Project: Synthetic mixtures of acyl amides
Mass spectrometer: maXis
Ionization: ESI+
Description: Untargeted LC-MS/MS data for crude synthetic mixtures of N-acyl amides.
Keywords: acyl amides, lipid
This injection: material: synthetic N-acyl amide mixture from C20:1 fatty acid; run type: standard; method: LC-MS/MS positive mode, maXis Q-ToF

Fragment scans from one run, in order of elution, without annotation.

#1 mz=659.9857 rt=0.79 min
[141.9583, 127] [158.0022, 163] [158.9608, 60] [159.9689, 102] [181.0841, 75] [337.1062, 69] [622.0288, 1000] [623.0315, 143] [644.0104, 67] [659.9829, 140]

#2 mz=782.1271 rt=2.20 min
[144.0801, 1000] [145.0841, 138] [161.1089, 200] [162.1102, 55] [622.0278, 187]

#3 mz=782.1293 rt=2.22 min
[144.0809, 1000] [145.0834, 86] [161.1082, 168] [622.0270, 206]

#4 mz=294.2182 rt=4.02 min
[83.0606, 49] [95.0600, 1000] [95.0863, 55] [96.0635, 48] [112.0860, 614] [294.2178, 304]

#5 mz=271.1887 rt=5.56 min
[88.0754, 239] [102.0907, 183] [106.0855, 717] [163.1155, 140] [230.2468, 161] [256.2660, 467] [271.1881, 1000]

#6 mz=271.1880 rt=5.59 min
[88.0764, 122] [102.0917, 39] [106.0857, 74] [121.1052, 34] [230.2487, 47] [256.2632, 210] [271.1872, 1000]

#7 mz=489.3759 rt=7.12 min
[112.0874, 90] [179.0897, 327] [180.1129, 79] [197.0999, 89] [429.3475, 750] [430.3456, 219] [431.3459, 102] [471.3673, 194] [472.3523, 391] [489.3782, 1000]

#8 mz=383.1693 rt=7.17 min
[83.0857, 46] [95.0864, 72] [364.3577, 1000] [365.3616, 462] [366.3661, 59] [381.3863, 343]

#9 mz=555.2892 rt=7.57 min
[141.9939, 43] [175.9775, 56] [237.1078, 57] [263.0121, 178] [392.2896, 46] [402.2981, 167] [434.2658, 58] [495.3747, 51] [510.2696, 89] [555.2908, 1000]

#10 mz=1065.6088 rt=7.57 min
[122.0280, 90] [241.0329, 289] [412.2922, 100] [414.3068, 115] [533.3077, 1000] [534.3112, 282] [535.3068, 97]

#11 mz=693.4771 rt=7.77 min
[137.0560, 53] [237.1104, 56] [693.4756, 1000]

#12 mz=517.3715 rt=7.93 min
[151.1129, 53] [168.0279, 57] [181.0819, 53] [210.0384, 74] [517.3697, 1000]

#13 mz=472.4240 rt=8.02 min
[95.0628, 54] [107.0590, 99] [121.0788, 61] [137.0607, 59] [163.1229, 1000] [164.1267, 126] [180.1491, 704] [472.4264, 667]

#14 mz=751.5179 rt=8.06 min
[139.0755, 31] [221.1111, 44] [382.3091, 54] [383.3037, 24] [407.2044, 29] [409.1864, 29] [676.5687, 39] [751.5159, 1000]

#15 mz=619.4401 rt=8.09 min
[188.0089, 10] [331.9532, 12] [393.9697, 22] [415.9724, 10] [455.9826, 12] [475.9937, 28] [477.9888, 21] [540.0034, 78] [558.0135, 18] [619.4395, 1000]

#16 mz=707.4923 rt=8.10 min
[123.0423, 23] [191.0680, 16] [209.0800, 17] [223.0956, 12] [237.1227, 13] [307.1268, 12] [512.3513, 13] [707.4927, 1000]

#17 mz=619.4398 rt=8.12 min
[331.9528, 8] [351.9510, 8] [393.9743, 15] [415.9717, 14] [455.9888, 14] [476.0011, 13] [477.9914, 30] [540.0059, 70] [558.0175, 18] [619.4398, 1000]

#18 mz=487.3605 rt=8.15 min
[137.0671, 16] [138.0526, 24] [152.0792, 91] [153.0641, 44] [181.0591, 22] [198.0853, 129] [447.3557, 21] [473.3346, 106] [474.3398, 17] [487.3612, 1000]

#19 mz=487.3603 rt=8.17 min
[137.0695, 12] [138.0540, 13] [152.0806, 31] [153.0626, 15] [181.0587, 7] [198.0853, 42] [305.1575, 6] [470.3224, 20] [473.3334, 41] [487.3611, 1000]

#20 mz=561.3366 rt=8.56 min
[206.0275, 144] [210.0225, 66] [223.0538, 446] [224.0555, 53] [252.0326, 252] [269.0593, 1000] [270.0625, 139] [271.0579, 58]

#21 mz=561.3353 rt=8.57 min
[206.0267, 152] [210.0218, 58] [223.0536, 468] [224.0553, 59] [252.0326, 259] [253.0346, 51] [269.0588, 1000] [270.0620, 117] [271.0584, 49]

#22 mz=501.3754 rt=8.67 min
[109.1005, 33] [120.0109, 59] [123.0421, 52] [144.0802, 251] [151.9834, 70] [165.9997, 87] [194.9802, 129] [212.0061, 295] [223.0965, 33] [501.3753, 1000]

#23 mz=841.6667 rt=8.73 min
[136.0755, 388] [165.0546, 201] [182.0812, 1000] [183.0848, 99] [474.3581, 222] [475.3622, 66]

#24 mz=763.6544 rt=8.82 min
[86.0607, 387] [104.0701, 152] [365.1964, 195] [367.1731, 353] [367.2108, 133] [369.1560, 164] [369.1904, 357] [396.3486, 1000] [397.3513, 301] [418.3287, 322]

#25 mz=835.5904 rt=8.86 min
[126.0218, 1000] [128.0185, 42] [293.2838, 125] [418.2992, 652] [419.3030, 166]

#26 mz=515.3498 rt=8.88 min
[162.0551, 1000] [179.0820, 393] [206.0461, 261] [223.0690, 108] [454.3309, 90] [471.3556, 254] [472.3636, 139] [474.2201, 173] [476.2098, 85] [515.3439, 118]

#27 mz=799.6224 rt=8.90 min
[90.0551, 662] [126.0219, 440] [275.2735, 72] [293.2841, 283] [294.2868, 57] [382.3324, 1000] [383.3364, 262] [418.3289, 680] [419.3318, 168] [420.2929, 51]

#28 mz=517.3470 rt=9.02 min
[149.0055, 117] [166.0317, 48] [208.0432, 1000] [209.0458, 131] [210.0393, 47] [225.0691, 522] [226.0717, 59]

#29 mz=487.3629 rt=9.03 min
[123.0420, 39] [151.9817, 40] [178.0005, 38] [178.9799, 70] [181.0815, 48] [196.0108, 120] [209.0775, 48] [293.2853, 34] [485.3503, 125] [487.3617, 1000]

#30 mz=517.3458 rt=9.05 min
[149.0057, 55] [166.0318, 43] [208.0427, 1000] [209.0460, 125] [210.0401, 41] [225.0692, 839] [226.0718, 122]

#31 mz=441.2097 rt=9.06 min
[121.0612, 200] [123.0426, 220] [130.0482, 328] [137.0590, 181] [144.0825, 1000] [145.0822, 803] [148.0024, 298] [179.0646, 199] [181.0878, 223] [237.1082, 375]

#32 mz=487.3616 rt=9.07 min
[123.0412, 39] [193.0831, 30] [197.0767, 42] [237.1076, 28] [267.1202, 24] [485.2563, 32] [485.3469, 110] [487.3605, 1000]

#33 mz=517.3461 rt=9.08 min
[149.0054, 54] [166.0322, 44] [208.0427, 1000] [209.0458, 122] [210.0398, 44] [225.0694, 863] [226.0721, 116] [517.3484, 41]

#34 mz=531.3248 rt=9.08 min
[178.0319, 460] [192.0112, 94] [195.0594, 609] [196.0623, 77] [222.0220, 675] [223.0230, 88] [239.0480, 1000] [240.0493, 104] [487.3351, 197] [531.3233, 77]

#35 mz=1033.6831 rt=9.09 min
[208.0422, 151] [225.0695, 711] [226.0734, 104] [227.0688, 49] [517.3464, 1000] [518.3499, 359] [519.3533, 308] [520.3568, 98]

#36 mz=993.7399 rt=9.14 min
[159.0917, 292] [188.0709, 606] [189.0740, 67] [205.0975, 1000] [206.1005, 112] [451.3694, 132] [452.3716, 43] [479.3628, 52] [497.3742, 545] [498.3775, 188]

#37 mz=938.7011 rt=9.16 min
[150.0583, 160] [159.0918, 324] [188.0708, 697] [189.0742, 80] [205.0974, 1000] [206.1009, 111] [442.3369, 53] [451.3691, 121] [497.3741, 360] [498.3776, 132]

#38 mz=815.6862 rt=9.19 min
[116.0704, 432] [408.3476, 1000] [409.3509, 277] [410.3555, 41]

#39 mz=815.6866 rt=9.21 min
[116.0705, 481] [408.3478, 1000] [409.3511, 273] [410.3564, 51]

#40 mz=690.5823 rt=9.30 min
[121.0647, 1000] [122.0682, 95] [138.0924, 171] [277.2547, 96] [362.3429, 121] [414.3377, 528] [415.3421, 236] [416.3484, 100] [430.3298, 90] [690.5834, 570]

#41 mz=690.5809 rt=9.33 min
[121.0639, 1000] [138.0920, 170] [235.1290, 70] [237.1095, 85] [267.1248, 89] [362.3407, 148] [414.3380, 407] [415.3429, 202] [416.3462, 74] [690.5825, 578]

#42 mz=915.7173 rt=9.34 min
[120.0805, 288] [166.0862, 1000] [167.0894, 105] [458.3628, 328] [459.3664, 106]

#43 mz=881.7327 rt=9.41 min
[86.0971, 46] [120.0803, 363] [123.0419, 46] [132.1013, 239] [166.0863, 1000] [167.0906, 92] [412.3592, 48] [424.3800, 161] [458.3640, 211] [459.3636, 83]

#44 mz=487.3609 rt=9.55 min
[123.0409, 22] [130.0642, 25] [136.0758, 20] [137.0566, 21] [148.0745, 43] [209.0762, 20] [237.1097, 21] [253.1041, 21] [434.3296, 33] [487.3610, 1000]

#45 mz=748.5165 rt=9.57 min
[382.3087, 1000] [383.3106, 206] [384.3142, 60] [400.3184, 94] [676.5651, 312] [677.5640, 130] [712.5394, 68]

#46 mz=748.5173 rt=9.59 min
[382.3084, 1000] [383.3125, 234] [400.3171, 106] [418.2894, 55] [676.5637, 383] [677.5655, 146] [712.5394, 58]

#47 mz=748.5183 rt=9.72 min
[382.3090, 1000] [383.3124, 238] [400.3203, 94] [676.5640, 319] [677.5668, 145] [712.5424, 53]

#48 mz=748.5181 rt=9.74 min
[382.3089, 1000] [383.3121, 267] [400.3199, 105] [676.5640, 338] [677.5687, 145] [712.5388, 54]

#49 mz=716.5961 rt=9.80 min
[123.0414, 46] [181.0813, 29] [211.0932, 24] [362.3434, 38] [384.3259, 167] [385.3292, 55] [678.5829, 83] [679.5857, 51] [714.5443, 25] [716.5961, 1000]

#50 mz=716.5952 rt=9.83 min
[123.0408, 37] [181.0844, 30] [362.3384, 36] [384.3251, 195] [385.3260, 46] [678.5815, 84] [679.5884, 32] [713.5668, 31] [714.5664, 31] [716.5961, 1000]

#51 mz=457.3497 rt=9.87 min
[120.0796, 94] [123.0432, 87] [144.0801, 106] [166.0870, 46] [181.0840, 42] [197.0783, 42] [209.0804, 51] [237.1115, 42] [267.1174, 48] [457.3493, 1000]

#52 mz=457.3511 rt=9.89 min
[120.0803, 55] [123.0418, 77] [137.0584, 56] [145.0817, 51] [166.0878, 64] [181.0858, 53] [193.0850, 44] [209.0816, 52] [267.1210, 49] [457.3507, 1000]

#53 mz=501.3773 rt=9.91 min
[121.0648, 26] [123.0422, 44] [137.0582, 46] [144.0827, 35] [181.0845, 42] [195.0990, 34] [209.0766, 55] [237.1074, 29] [255.1202, 31] [501.3755, 1000]

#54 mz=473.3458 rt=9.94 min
[123.0423, 86] [183.0634, 26] [197.0796, 57] [240.1978, 28] [255.1187, 27] [267.1176, 26] [417.2568, 26] [471.2869, 26] [471.3315, 32] [473.3442, 1000]

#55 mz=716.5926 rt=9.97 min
[88.1129, 66] [362.3434, 193] [363.3458, 79] [380.3527, 65] [384.3230, 448] [385.3271, 108] [678.5804, 278] [679.5840, 124] [714.5579, 95] [716.5949, 1000]

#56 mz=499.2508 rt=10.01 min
[123.0409, 711] [137.0566, 415] [159.0922, 352] [181.0844, 417] [188.0713, 1000] [195.0991, 325] [209.0788, 352] [237.1112, 404] [251.0902, 361] [267.1177, 333]

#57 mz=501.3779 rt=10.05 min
[123.0420, 55] [144.0809, 29] [181.0833, 93] [183.0643, 24] [193.0858, 38] [255.1190, 26] [279.1556, 24] [295.1461, 28] [499.4131, 27] [501.3762, 1000]

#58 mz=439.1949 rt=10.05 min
[123.0408, 1000] [163.0724, 449] [179.0682, 379] [181.0861, 373] [193.0800, 477] [209.0781, 744] [251.1294, 379] [267.1222, 425] [437.1821, 347] [437.2244, 577]

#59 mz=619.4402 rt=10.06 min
[123.0413, 39] [197.0796, 35] [255.1223, 23] [475.9947, 35] [540.0049, 128] [558.0227, 59] [559.4288, 26] [617.4456, 29] [617.4836, 34] [619.4384, 1000]

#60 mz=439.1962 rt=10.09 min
[123.0436, 690] [137.0577, 446] [179.1068, 396] [181.0850, 529] [209.0783, 537] [235.1311, 436] [237.1117, 393] [251.0918, 509] [437.2330, 1000] [439.1947, 398]

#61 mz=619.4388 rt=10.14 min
[123.0420, 35] [165.0901, 24] [181.0837, 26] [269.1359, 27] [455.9851, 24] [477.9903, 47] [540.0051, 96] [558.0179, 48] [617.4470, 32] [619.4376, 1000]

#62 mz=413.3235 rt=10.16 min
[123.0394, 63] [139.0762, 42] [165.0526, 37] [207.0980, 30] [209.0803, 71] [223.0948, 29] [237.1133, 30] [411.1992, 28] [411.3089, 25] [413.3249, 1000]

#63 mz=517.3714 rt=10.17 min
[123.0424, 84] [124.0478, 22] [181.0827, 21] [209.0762, 29] [237.1132, 23] [253.1426, 24] [515.2920, 29] [515.3582, 37] [515.4467, 147] [517.3726, 1000]

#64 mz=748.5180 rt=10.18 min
[382.3090, 1000] [383.3129, 233] [400.3195, 139] [401.3228, 42] [418.2855, 90] [676.5652, 393] [677.5690, 180] [678.5710, 45] [712.5413, 54]

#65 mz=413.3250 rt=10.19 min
[123.0428, 59] [179.0683, 30] [195.0969, 52] [197.0785, 26] [209.0807, 52] [223.0960, 28] [253.1087, 30] [267.1222, 39] [411.1976, 34] [413.3252, 1000]

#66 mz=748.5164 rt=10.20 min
[382.3079, 1000] [383.3112, 237] [400.3185, 146] [418.2846, 74] [676.5630, 402] [677.5660, 187] [712.5388, 54]

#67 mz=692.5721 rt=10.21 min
[88.1119, 314] [198.1841, 104] [212.2011, 91] [226.2184, 81] [275.2361, 87] [362.3415, 1000] [363.3446, 217] [380.3514, 380] [381.3560, 70] [416.3318, 83]

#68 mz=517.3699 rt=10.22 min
[123.0410, 47] [193.0832, 33] [195.0949, 20] [211.0877, 28] [237.1108, 43] [311.1467, 33] [459.3225, 22] [515.3547, 42] [515.4435, 151] [517.3703, 1000]

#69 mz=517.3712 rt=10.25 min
[123.0418, 41] [137.0559, 38] [221.1168, 23] [237.1028, 24] [295.1544, 23] [459.4194, 52] [515.3021, 28] [515.3553, 62] [515.4420, 65] [517.3713, 1000]

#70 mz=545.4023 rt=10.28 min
[137.0570, 39] [181.0810, 35] [188.0719, 29] [209.0797, 33] [295.1499, 22] [543.3348, 25] [543.4040, 41] [543.4379, 54] [543.4824, 52] [545.4046, 1000]

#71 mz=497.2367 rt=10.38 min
[121.0624, 536] [123.0405, 1000] [137.0574, 571] [179.0687, 527] [193.0850, 452] [195.1019, 606] [237.1109, 604] [251.0944, 464] [495.2609, 576] [497.2324, 569]

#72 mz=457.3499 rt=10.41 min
[123.0406, 48] [137.0576, 31] [183.0594, 26] [195.0952, 32] [209.0781, 28] [237.1115, 25] [267.1216, 40] [295.1476, 32] [455.3355, 30] [457.3508, 1000]

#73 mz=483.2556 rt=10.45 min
[121.0631, 347] [123.0419, 1000] [181.0831, 676] [195.0944, 335] [197.0757, 351] [235.1300, 676] [237.1082, 722] [295.1548, 353] [481.2468, 641] [483.2585, 451]

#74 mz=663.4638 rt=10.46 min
[123.0421, 70] [179.0697, 33] [181.0842, 50] [195.0986, 37] [223.0919, 32] [237.1102, 30] [329.1555, 32] [661.3738, 39] [661.4532, 50] [663.4662, 1000]

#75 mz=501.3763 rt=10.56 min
[120.0823, 29] [123.0411, 41] [137.0545, 24] [144.0801, 20] [181.0829, 44] [237.1085, 32] [253.1024, 21] [499.2493, 21] [499.3559, 35] [501.3759, 1000]

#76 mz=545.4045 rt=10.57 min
[121.0612, 18] [123.0377, 35] [193.0864, 25] [197.0796, 29] [267.1237, 24] [349.1810, 18] [543.3952, 26] [543.4392, 35] [543.4755, 31] [545.4030, 1000]

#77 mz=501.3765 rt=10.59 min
[123.0415, 50] [137.0585, 43] [181.0841, 22] [195.0978, 35] [223.0954, 23] [237.1106, 30] [251.1225, 31] [255.1192, 18] [499.2437, 21] [501.3772, 1000]

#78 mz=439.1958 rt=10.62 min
[123.0428, 1000] [137.0589, 637] [179.0675, 642] [181.0834, 936] [193.0837, 784] [195.0990, 645] [209.0805, 778] [223.0949, 487] [237.1083, 724] [437.2285, 784]

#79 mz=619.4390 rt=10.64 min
[137.0577, 20] [193.0828, 19] [197.0775, 22] [209.0792, 17] [255.1200, 17] [540.0040, 43] [617.3309, 18] [617.4290, 35] [617.5001, 19] [619.4397, 1000]

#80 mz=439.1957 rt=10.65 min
[123.0422, 1000] [137.0586, 427] [181.0835, 356] [197.0827, 358] [209.0770, 489] [223.0950, 403] [237.1111, 479] [251.1257, 479] [267.1224, 454] [437.2148, 295]

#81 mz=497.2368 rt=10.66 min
[123.0414, 1000] [179.0674, 667] [179.1031, 421] [181.0849, 771] [193.0875, 574] [209.0780, 750] [237.1107, 494] [251.0869, 680] [251.1326, 564] [497.2301, 508]

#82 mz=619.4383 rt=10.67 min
[123.0404, 24] [181.0847, 27] [291.1569, 23] [313.1624, 20] [329.1615, 25] [540.0068, 41] [616.5394, 33] [617.4340, 40] [617.4918, 23] [619.4374, 1000]

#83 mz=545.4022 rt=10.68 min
[137.0588, 25] [165.0518, 19] [197.0789, 34] [209.0794, 19] [223.0921, 19] [255.1198, 18] [543.2960, 23] [543.3980, 23] [543.4447, 23] [545.4012, 1000]

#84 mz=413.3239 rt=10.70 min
[123.0414, 66] [137.0604, 38] [179.0671, 34] [193.0840, 24] [197.0754, 26] [209.0767, 50] [223.0936, 41] [411.1979, 39] [411.2323, 33] [413.3233, 1000]

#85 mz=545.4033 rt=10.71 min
[123.0418, 65] [181.0852, 22] [195.1017, 27] [197.0781, 23] [209.0787, 24] [255.1178, 20] [543.3889, 35] [543.4291, 37] [543.4727, 37] [545.4016, 1000]

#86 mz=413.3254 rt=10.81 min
[123.0408, 59] [179.0673, 22] [183.0655, 38] [193.0848, 23] [209.0806, 45] [221.1148, 29] [223.0982, 56] [251.0881, 32] [281.1412, 25] [413.3246, 1000]

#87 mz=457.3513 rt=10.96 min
[123.0423, 85] [137.0572, 45] [181.0860, 52] [197.0791, 48] [198.0830, 28] [209.0814, 30] [237.1088, 47] [255.1210, 32] [267.1216, 35] [457.3515, 1000]

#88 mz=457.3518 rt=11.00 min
[123.0413, 98] [137.0580, 46] [181.0869, 27] [193.0856, 28] [197.0844, 44] [209.0799, 35] [237.1116, 34] [251.1234, 21] [255.1207, 29] [457.3518, 1000]

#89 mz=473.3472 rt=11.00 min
[123.0411, 24] [197.0784, 17] [209.0785, 19] [211.0977, 31] [213.1092, 16] [223.0962, 18] [251.1257, 15] [267.1220, 18] [471.3312, 37] [473.3466, 1000]

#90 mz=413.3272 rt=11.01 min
[123.0423, 71] [169.0490, 34] [179.0670, 33] [209.0784, 91] [223.0949, 37] [237.1159, 35] [251.0896, 36] [255.1201, 38] [279.1563, 37] [413.3254, 1000]

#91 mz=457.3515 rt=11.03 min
[121.0628, 27] [123.0426, 74] [137.0578, 43] [181.0845, 38] [193.0833, 31] [237.1094, 33] [295.1522, 33] [455.2631, 29] [455.3354, 33] [457.3522, 1000]

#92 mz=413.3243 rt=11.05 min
[123.0416, 65] [193.0835, 23] [209.0772, 77] [221.1142, 30] [223.0990, 35] [255.1220, 33] [283.1155, 32] [411.1955, 25] [411.2292, 32] [413.3242, 1000]

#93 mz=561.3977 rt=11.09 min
[123.0404, 49] [179.0718, 27] [181.0823, 34] [197.0779, 26] [209.0779, 36] [267.1245, 26] [558.4987, 27] [559.3203, 24] [559.3798, 57] [561.3988, 1000]

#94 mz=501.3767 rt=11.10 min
[123.0410, 83] [137.0574, 27] [181.0854, 34] [221.1164, 18] [235.1316, 20] [237.1105, 41] [251.1322, 19] [255.1208, 27] [295.1510, 21] [501.3755, 1000]

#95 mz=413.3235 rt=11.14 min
[123.0410, 35] [179.1033, 31] [181.0831, 41] [193.0806, 31] [209.0779, 82] [223.0970, 67] [267.1221, 39] [411.1956, 28] [411.3006, 41] [413.3252, 1000]

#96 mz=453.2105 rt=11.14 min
[123.0427, 667] [163.0729, 587] [179.0698, 617] [181.0828, 627] [195.0979, 499] [209.0783, 879] [237.1079, 1000] [267.1231, 670] [451.2033, 667] [451.2671, 657]

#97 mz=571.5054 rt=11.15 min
[123.0426, 288] [133.0850, 79] [137.0572, 89] [179.0682, 82] [181.0841, 144] [195.0991, 131] [197.0784, 113] [209.0766, 131] [569.2977, 90] [571.5042, 1000]

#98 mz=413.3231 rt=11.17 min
[123.0414, 52] [137.0536, 27] [183.0624, 27] [209.0835, 38] [211.0919, 26] [223.0959, 59] [267.1257, 27] [411.1987, 26] [411.2367, 27] [413.3242, 1000]

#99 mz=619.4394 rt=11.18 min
[123.0417, 24] [195.1011, 20] [209.0797, 25] [237.1096, 22] [307.1502, 21] [329.1518, 20] [540.0038, 21] [617.4307, 35] [617.5452, 18] [619.4401, 1000]

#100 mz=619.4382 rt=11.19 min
[123.0418, 41] [197.0775, 21] [235.1290, 15] [307.1490, 14] [323.1452, 14] [540.0059, 28] [617.3287, 15] [617.4368, 35] [617.5163, 18] [619.4384, 1000]

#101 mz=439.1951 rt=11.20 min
[121.0620, 588] [123.0407, 1000] [179.0684, 478] [181.0829, 706] [193.0841, 449] [209.0792, 708] [235.1295, 410] [237.1080, 874] [251.0894, 422] [437.2206, 482]

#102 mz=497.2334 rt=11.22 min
[121.0616, 460] [123.0411, 1000] [137.0564, 506] [181.0837, 527] [193.0799, 473] [209.0784, 480] [223.0954, 490] [237.1077, 907] [251.1252, 408] [495.4405, 499]

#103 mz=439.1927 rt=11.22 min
[121.0629, 493] [123.0406, 1000] [137.0557, 386] [179.0676, 480] [181.0815, 624] [193.0851, 420] [209.0780, 624] [237.1089, 447] [251.1247, 562] [437.2355, 662]

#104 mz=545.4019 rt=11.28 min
[123.0422, 42] [137.0572, 18] [209.0790, 20] [223.0914, 21] [237.1092, 22] [271.1153, 16] [311.1483, 16] [543.3926, 30] [543.4397, 27] [545.4015, 1000]

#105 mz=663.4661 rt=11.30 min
[123.0433, 29] [137.0593, 21] [181.0816, 30] [211.0972, 27] [223.0997, 21] [269.1376, 22] [311.1463, 26] [349.1628, 35] [661.4686, 33] [663.4671, 1000]

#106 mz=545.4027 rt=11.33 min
[123.0416, 34] [137.0579, 17] [179.0683, 22] [181.0827, 24] [209.0809, 31] [211.0935, 16] [325.1663, 15] [543.3905, 17] [543.4269, 22] [545.4019, 1000]

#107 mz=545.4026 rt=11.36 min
[123.0411, 37] [195.0991, 16] [197.0774, 16] [209.0779, 28] [211.0970, 15] [221.1211, 16] [283.1145, 16] [543.3745, 29] [543.4390, 31] [545.4033, 1000]

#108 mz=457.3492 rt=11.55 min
[121.0638, 23] [123.0405, 49] [137.0553, 20] [181.0849, 26] [183.0648, 30] [195.0961, 22] [209.0793, 58] [261.1304, 26] [269.1326, 28] [457.3484, 1000]

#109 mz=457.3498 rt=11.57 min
[123.0412, 79] [137.0558, 39] [138.0661, 28] [181.0823, 26] [193.0814, 36] [195.0980, 26] [197.0772, 32] [209.0800, 37] [267.1192, 34] [457.3484, 1000]

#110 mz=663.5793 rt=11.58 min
[123.0430, 65] [197.0799, 30] [237.1161, 19] [255.1208, 20] [321.1686, 24] [345.1505, 20] [661.4415, 29] [661.4839, 24] [661.5304, 28] [663.5794, 1000]

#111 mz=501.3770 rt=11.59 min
[123.0408, 46] [179.1043, 22] [181.0832, 33] [197.0764, 18] [235.1264, 19] [237.1130, 36] [255.1194, 28] [499.2616, 25] [499.3598, 25] [501.3767, 1000]

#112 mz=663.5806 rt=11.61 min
[123.0417, 87] [137.0568, 94] [181.0807, 68] [193.0841, 85] [235.0937, 78] [337.1609, 73] [661.4105, 76] [661.4559, 92] [661.5084, 86] [663.5786, 1000]

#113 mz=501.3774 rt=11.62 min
[121.0625, 32] [123.0413, 42] [137.0597, 20] [163.0744, 21] [195.0964, 18] [209.0807, 18] [237.1117, 43] [255.1242, 23] [499.2648, 17] [501.3767, 1000]

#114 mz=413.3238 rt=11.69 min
[123.0426, 41] [181.0835, 53] [197.0829, 40] [209.0786, 70] [223.0970, 61] [237.1111, 33] [255.1185, 27] [279.1596, 24] [411.3012, 25] [413.3245, 1000]

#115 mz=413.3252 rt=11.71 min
[123.0426, 51] [137.0588, 49] [193.0838, 51] [209.0802, 55] [223.0943, 51] [225.0755, 29] [255.1226, 33] [411.1991, 25] [411.2563, 25] [413.3264, 1000]

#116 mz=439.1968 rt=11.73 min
[123.0420, 1000] [179.0690, 465] [181.0842, 370] [193.0808, 386] [197.0793, 426] [209.0796, 639] [237.1156, 532] [251.1240, 398] [309.1327, 405] [437.2349, 684]

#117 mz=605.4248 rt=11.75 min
[123.0417, 28] [124.0524, 22] [181.0841, 39] [209.0803, 30] [235.0984, 26] [235.1321, 24] [237.1138, 22] [307.1483, 29] [603.4055, 68] [605.4257, 1000]

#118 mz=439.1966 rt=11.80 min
[121.0620, 425] [123.0409, 876] [137.0565, 479] [179.0688, 425] [195.1003, 451] [209.0784, 1000] [237.1121, 590] [251.1251, 481] [267.1234, 449] [437.2350, 580]
